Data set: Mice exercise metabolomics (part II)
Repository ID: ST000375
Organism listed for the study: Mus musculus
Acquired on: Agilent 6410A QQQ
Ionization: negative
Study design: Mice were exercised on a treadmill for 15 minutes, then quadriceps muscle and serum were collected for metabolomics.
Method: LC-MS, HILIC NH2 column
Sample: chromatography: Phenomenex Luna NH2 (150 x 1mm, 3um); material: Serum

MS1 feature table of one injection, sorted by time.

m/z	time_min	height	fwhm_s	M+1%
287.914	21.05	2.7e3	73	-
249.040	21.05	1.6e3	32	-
347.042	21.07	1.4e3	9	-
247.044	21.09	3.3e3	19	-
335.905	21.09	1.1e3	28	-
176.047	21.09	1.0e3	19	-
155.952	21.09	9.1e2	42	-
160.846	21.10	1.6e3	39	-
171.140	21.10	9.2e2	9	-
313.913	21.10	8.7e2	20	-
310.904	21.12	2.3e3	56	-
199.807	21.12	1.0e3	26	-
191.022	21.15	2.6e3	30	-
138.942	21.15	7.8e2	36	-
214.918	21.17	1.6e3	30	-
255.825	21.17	1.3e3	35	-
162.841	21.17	1.3e3	19	-
116.962	21.17	8.4e2	12	-
246.890	21.17	8.3e2	9	-
195.814	21.19	1.7e3	44	-
297.825	21.19	1.6e3	39	-
347.046	21.19	1.2e3	8	-
335.907	21.19	1.1e3	11	-
289.910	21.19	9.7e2	8	-
290.908	21.19	8.3e2	18	-
256.240	21.19	8.2e2	35	-
194.911	21.20	1.6e3	22	-
198.957	21.20	8.5e2	17	-
325.021	21.24	1.1e3	68	-
370.871	21.24	8.0e2	36	-
306.079	21.25	2.5e3	123	-
255.235	21.27	3.3e3	114	-
396.867	21.27	1.8e3	38	-
257.930	21.27	1.3e3	19	-
155.948	21.27	1.0e3	19	-
337.900	21.29	1.2e3	38	-
285.099	21.29	8.6e2	10	-
211.933	21.30	8.4e2	18	-
461.270	21.30	8.0e2	7	-
209.937	21.32	1.9e3	78	-
